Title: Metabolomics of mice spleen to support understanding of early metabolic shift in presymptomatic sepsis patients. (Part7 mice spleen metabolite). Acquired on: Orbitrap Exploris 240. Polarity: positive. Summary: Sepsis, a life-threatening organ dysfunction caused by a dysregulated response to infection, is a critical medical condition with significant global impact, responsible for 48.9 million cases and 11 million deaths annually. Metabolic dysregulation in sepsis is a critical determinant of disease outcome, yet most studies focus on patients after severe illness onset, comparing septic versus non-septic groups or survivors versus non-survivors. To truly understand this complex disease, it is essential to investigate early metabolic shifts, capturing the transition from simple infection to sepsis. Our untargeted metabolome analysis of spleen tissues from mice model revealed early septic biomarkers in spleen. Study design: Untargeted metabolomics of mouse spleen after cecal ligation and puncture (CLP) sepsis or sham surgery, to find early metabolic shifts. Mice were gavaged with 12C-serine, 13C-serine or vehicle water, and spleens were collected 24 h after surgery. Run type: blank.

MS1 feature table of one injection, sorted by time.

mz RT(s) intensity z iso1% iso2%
269.174 468 2.2e5 - - -
271.190 469 1.8e5 - - -
229.143 470 2.0e5 - - -
211.133 470 1.6e5 - - -
215.164 470 4.5e5 - - -
183.138 470 3.1e5 - - -
382.837 470 2.4e5 - - -
219.138 470 2.3e5 - - -
442.337 470 2.0e5 - - -
212.165 470 1.7e5 - - -
153.091 470 1.3e5 - - -
237.147 471 4.4e5 - - -
201.148 471 3.8e5 - - -
99.044 471 1.9e5 - - -
200.165 471 1.8e5 - - -
137.132 472 3.6e5 - - -
102.091 472 3.5e5 - - -
185.154 472 2.0e5 - - -
281.174 472 1.8e5 - - -
211.144 472 2.0e5 - - -
226.951 472 1.8e5 - - -
176.989 473 4.4e5 - - -
268.238 473 2.3e5 - - -
279.232 473 1.3e5 - - -
193.122 474 1.4e5 - - -
176.972 474 1.0e5 - - -
244.206 474 4.2e5 - - -
100.112 474 1.2e5 - - -
308.186 475 3.7e5 - - -
415.211 475 2.5e5 - - -
266.139 475 2.2e5 - - -
179.143 475 1.7e5 - - -
678.338 475 9.9e4 - - -
304.894 476 3.9e5 - - -
210.185 476 2.6e5 - - -
264.193 476 2.3e5 - - -
286.201 476 1.7e5 - - -
181.159 476 1.4e5 - - -
369.384 477 2.8e5 - - -
321.315 477 9.0e4 - - -
283.190 477 1.6e5 - - -
396.274 478 3.9e5 - - -
277.179 478 3.7e5 - - -
163.075 478 1.6e5 - - -
203.107 478 1.1e5 - - -
137.096 478 1.1e5 - - -
236.072 478 1.1e5 - - -
135.080 479 3.3e5 - - -
205.159 479 3.2e5 - - -
223.169 479 3.0e5 - - -
255.136 479 2.8e5 - - -
311.185 479 2.0e5 - - -
207.174 479 1.7e5 - - -
179.107 479 1.6e5 - - -
91.054 479 1.1e5 - - -
98.096 479 1.0e5 - - -
427.317 479 4.2e5 - - -
187.148 479 3.5e5 - - -
382.296 479 2.0e5 - - -
161.132 479 1.5e5 - - -
99.080 479 1.3e5 - - -
128.107 479 1.0e5 - - -
213.149 480 2.9e5 - - -
183.174 480 1.7e5 - - -
139.112 480 1.5e5 - - -
255.195 480 1.1e5 - - -
285.206 481 2.8e5 - - -
339.214 481 2.8e5 - - -
307.188 481 2.4e5 - - -
213.185 481 2.2e5 - - -
245.100 481 2.0e5 - - -
241.143 481 1.9e5 - - -
153.127 481 1.7e5 - - -
500.379 481 1.5e5 - - -
281.211 481 1.4e5 - - -
115.039 481 1.2e5 - - -
490.265 481 3.8e5 - - -
279.232 481 2.3e5 - - -
297.242 481 2.1e5 - - -
173.078 481 1.6e5 - - -
333.300 481 1.6e5 - - -
298.877 481 1.2e5 - - -
249.148 481 1.1e5 - - -
600.698 481 9.1e4 - - -
253.216 481 9.1e4 - - -
446.238 482 3.3e5 - - -
539.229 482 2.4e5 - - -
238.142 482 2.3e5 - - -
287.233 482 2.1e5 - - -
128.071 482 1.4e5 - - -
141.091 482 1.3e5 - - -
168.919 482 1.3e5 - - -
120.102 482 1.1e5 - - -
187.133 482 9.1e4 - - -
137.132 483 1.0e5 - - -
332.860 483 1.0e5 - - -
129.052 483 8.3e4 - - -
384.274 483 3.1e5 - - -
258.206 483 1.3e5 - - -
224.201 483 1.2e5 - - -
247.227 483 1.2e5 - - -
341.305 483 1.1e5 - - -
134.959 483 9.7e4 - - -
296.899 483 8.2e4 - - -
319.175 484 3.8e5 - - -
210.185 484 2.9e5 - - -
243.159 484 1.1e5 - - -
381.298 485 4.2e5 - - -
184.170 485 3.3e5 - - -
488.301 485 3.3e5 - - -
173.153 485 3.3e5 - - -
453.168 485 2.9e5 - - -
397.201 485 2.5e5 - - -
548.322 485 2.5e5 - - -
295.117 485 2.5e5 - - -
511.280 485 2.5e5 - - -
359.316 485 2.4e5 - - -
251.173 485 2.4e5 - - -
115.112 485 2.2e5 - - -
217.106 485 1.8e5 - - -
341.157 485 1.1e5 - - -
127.112 485 1.0e5 - - -
271.188 485 3.2e5 - - -
620.363 485 3.1e5 - - -
117.091 485 1.8e5 - - -
543.340 485 1.1e5 - - -
225.132 485 9.4e4 - - -
300.202 485 9.3e4 - - -
272.222 486 3.5e5 - - -
225.091 486 3.2e5 - - -
228.232 486 1.2e5 - - -
265.179 486 1.0e5 - - -
283.188 487 2.8e5 - - -
267.157 487 1.4e5 - - -
200.128 487 7.8e4 - - -
111.080 487 9.2e4 - - -
149.961 487 8.0e4 - - -
706.328 488 4.6e5 - - -
253.180 488 4.5e5 - - -
143.070 488 4.0e5 - - -
331.217 488 3.4e5 - - -
430.347 488 2.9e5 - - -
111.044 488 2.5e5 - - -
377.301 488 2.1e5 - - -
226.217 488 1.9e5 - - -
115.075 488 1.4e5 - - -
476.306 488 1.1e5 - - -
135.117 489 4.1e5 - - -
177.127 489 4.1e5 - - -
153.127 489 2.9e5 - - -
253.141 489 2.9e5 - - -
200.237 489 2.7e5 - - -
219.174 489 2.7e5 - - -
149.132 489 2.6e5 - - -
139.075 489 1.1e5 - - -
125.096 489 1.1e5 - - -
167.143 489 1.0e5 - - -
413.266 489 9.8e4 - - -
495.224 489 9.5e4 - - -
656.582 489 9.4e4 - - -
285.298 489 8.2e4 - - -
294.206 489 4.2e5 - - -
201.127 489 3.6e5 - - -
149.060 489 3.4e5 - - -
149.096 489 2.8e5 - - -
237.185 489 2.8e5 - - -
243.243 489 2.5e5 - - -
239.201 489 2.3e5 - - -
294.183 489 2.1e5 - - -
221.190 489 1.7e5 - - -
573.352 489 1.4e5 - - -
197.190 489 1.2e5 - - -
604.369 489 1.2e5 - - -
120.102 489 1.1e5 - - -
290.926 489 9.4e4 - - -
399.235 489 9.2e4 - - -
163.148 489 8.1e4 - - -
272.258 490 1.4e5 - - -
368.425 490 9.8e4 - - -
600.698 490 8.7e4 - - -
211.206 490 7.7e4 - - -
93.070 490 7.3e4 - - -
387.193 491 3.8e5 - - -
182.009 491 2.2e5 - - -
177.164 491 8.3e4 - - -
255.195 491 7.5e4 - - -
364.834 491 8.2e4 - - -
187.133 492 8.7e4 - - -
372.893 492 8.6e4 - - -
252.172 493 2.6e5 - - -
451.353 493 2.3e5 - - -
356.186 493 2.1e5 - - -
223.075 493 3.1e5 - - -
344.243 493 2.6e5 - - -
358.222 493 2.2e5 - - -
363.099 493 2.2e5 - - -
327.216 493 2.0e5 - - -
288.922 493 1.2e5 - - -
230.248 494 4.3e5 - - -
217.162 494 2.5e5 - - -
150.027 494 1.5e5 - - -
89.071 494 1.0e5 - - -
215.164 494 9.2e4 - - -
689.427 495 4.1e5 - - -
251.128 495 4.0e5 - - -
129.127 495 3.2e5 - - -
203.143 495 2.5e5 - - -
197.117 495 1.2e5 - - -
298.207 495 1.0e5 - - -
199.133 495 8.2e4 - - -
528.768 495 8.1e4 - - -
387.214 495 7.9e4 - - -
332.860 495 1.0e5 - - -
257.247 495 8.8e4 - - -
99.008 496 3.0e5 - - -
343.209 496 2.6e5 - - -
342.170 496 2.6e5 - - -
173.078 496 1.8e5 - - -
113.096 496 1.2e5 - - -
565.567 496 9.2e4 - - -
337.075 497 4.0e5 - - -
224.063 497 3.9e5 - - -
332.119 497 3.3e5 - - -
428.891 497 3.1e5 - - -
452.870 497 2.8e5 - - -
454.867 497 2.1e5 - - -
233.190 497 1.1e5 - - -
425.270 497 4.5e5 - - -
288.253 497 3.8e5 - - -
337.271 497 3.7e5 - - -
243.195 497 2.1e5 - - -
290.209 497 2.0e5 - - -
103.075 497 8.4e4 - - -
612.375 498 3.3e5 - - -
304.191 498 1.8e5 - - -
221.190 498 1.1e5 - - -
711.440 499 2.9e5 2 69 -
733.453 499 1.5e5 - - -
315.289 499 1.2e5 - - -
654.259 499 1.1e5 - - -
167.143 499 3.4e5 - - -
567.364 499 1.8e5 - - -
726.023 499 1.1e5 - - -
279.195 500 2.5e5 - - -
267.157 500 2.3e5 - - -
225.132 500 1.1e5 - - -
600.698 500 8.9e4 - - -
153.127 500 3.4e5 - - -
244.227 500 1.9e5 - - -
151.148 500 1.6e5 - - -
265.156 500 1.3e5 - - -
223.206 500 1.2e5 - - -
382.301 500 8.6e4 - - -
72.044 500 7.6e4 - - -
315.157 501 2.9e5 - - -
450.824 501 1.7e5 - - -
478.317 501 1.3e5 - - -
503.822 501 9.2e4 - - -
272.258 502 3.9e5 - - -
353.266 502 3.6e5 - - -
288.253 502 3.3e5 - - -
277.180 502 2.6e5 - - -
964.583 502 2.4e5 - - -
438.769 502 2.4e5 - - -
698.264 502 2.4e5 - - -
307.248 502 2.2e5 - - -
460.781 502 2.2e5 - - -
512.795 502 1.2e5 - - -
300.202 502 1.1e5 - - -
368.425 502 1.1e5 - - -
725.521 502 1.1e5 - - -
313.237 502 8.9e4 - - -
211.169 502 4.5e5 - - -
119.034 502 4.4e5 - - -
269.173 502 3.8e5 - - -
392.243 502 3.1e5 - - -
416.756 502 3.0e5 - - -
157.086 502 2.4e5 - - -
115.039 502 2.1e5 - - -
394.743 502 2.0e5 - - -
267.925 502 1.6e5 - - -
239.127 502 1.5e5 - - -
444.807 502 1.4e5 - - -
215.093 502 1.1e5 - - -
230.183 502 8.9e4 - - -
686.439 502 8.4e4 - - -
436.269 503 4.0e5 - - -
134.959 503 8.1e4 - - -
358.222 504 1.5e5 - - -
372.893 504 9.3e4 - - -
367.257 504 4.5e5 - - -
255.158 504 7.5e4 - - -
298.200 505 2.3e5 - - -
683.293 505 1.7e5 - - -
366.865 505 1.0e5 - - -
296.899 505 7.6e4 - - -
330.227 506 3.1e5 - - -
296.222 506 2.6e5 - - -
86.060 506 2.2e5 - - -
216.196 506 1.9e5 - - -
521.328 506 1.0e5 - - -
329.244 506 8.9e4 - - -
293.210 506 8.3e4 - - -
205.159 506 3.9e5 - - -
256.191 506 3.9e5 - - -
135.080 506 2.5e5 - - -
165.091 506 2.2e5 - - -
217.068 506 1.0e5 - - -
221.190 506 9.1e4 - - -
93.070 506 7.4e4 - - -
163.112 506 7.0e4 - - -
193.143 506 6.5e4 - - -
368.301 507 4.4e5 - - -
265.180 507 2.4e5 - - -
450.771 507 1.3e5 - - -
289.180 507 8.5e4 - - -
654.332 507 7.0e4 - - -
198.185 508 4.1e5 - - -
289.194 508 2.4e5 - - -
211.206 508 1.1e5 - - -
354.270 508 7.5e4 - - -
165.055 508 3.8e5 - - -
197.081 508 2.6e5 - - -
307.248 508 2.4e5 - - -
340.248 508 9.8e4 - - -
137.096 508 9.4e4 - - -
311.221 508 5.6e4 - - -
253.143 509 3.6e5 - - -
347.162 509 1.2e5 - - -
565.354 509 9.5e4 - - -
213.160 509 8.7e4 - - -
316.321 509 8.6e4 - - -
199.126 509 6.9e4 - - -
240.232 510 3.3e5 - - -
704.010 510 1.1e5 - - -
84.044 510 9.2e4 - - -
186.185 510 3.1e5 - - -
293.175 510 1.4e5 - - -
279.195 510 1.1e5 - - -
543.340 510 7.3e4 - - -
144.066 510 6.8e4 - - -
111.080 510 6.7e4 - - -
294.206 511 3.8e5 - - -
315.135 511 3.0e5 - - -
313.329 511 9.7e4 - - -
150.027 511 6.6e4 - - -
424.363 511 6.5e4 - - -
119.085 511 6.4e4 - - -
320.243 512 3.8e5 - - -
378.813 512 1.4e5 - - -
103.075 512 1.1e5 - - -
70.065 512 9.1e4 - - -
309.242 512 8.7e4 - - -
207.159 512 8.2e4 - - -
359.242 512 7.6e4 - - -
247.168 512 5.7e4 - - -
230.211 512 3.8e5 - - -
703.508 512 1.6e5 - - -
367.245 512 1.6e5 - - -
313.237 512 1.6e5 - - -
327.253 512 1.6e5 - - -
295.226 512 1.2e5 - - -
335.220 512 1.1e5 - - -
215.164 512 9.6e4 - - -
376.342 512 8.0e4 - - -
281.173 512 8.0e4 - - -
184.133 512 7.7e4 - - -
193.970 512 7.3e4 - - -
290.926 512 7.1e4 - - -
98.079 512 6.5e4 - - -
253.215 513 2.0e5 - - -
382.296 513 1.6e5 - - -
594.397 513 1.5e5 - - -
241.179 513 7.0e4 - - -
219.138 514 6.6e4 - - -
190.988 514 6.2e4 - - -
339.216 514 1.2e5 - - -
559.342 514 1.1e5 - - -
603.369 514 1.1e5 - - -
293.211 514 6.5e4 - - -
537.330 515 1.1e5 - - -
263.200 515 8.5e4 - - -
288.253 515 6.5e4 - - -
241.216 516 2.0e5 - - -
144.066 516 9.1e4 - - -
298.207 516 8.5e4 - - -
89.964 516 6.2e4 - - -
548.452 516 6.1e4 - - -
236.072 516 1.1e5 - - -
258.214 516 7.0e4 - - -
364.834 517 9.6e4 - - -
267.231 518 5.7e4 - - -
247.167 518 1.8e5 - - -
332.331 518 1.1e5 - - -
128.107 518 1.1e5 - - -
482.405 518 6.6e4 - - -
255.122 519 1.8e5 - - -
70.073 519 7.4e4 - - -
272.258 519 5.9e4 - - -
142.086 519 5.4e4 - - -
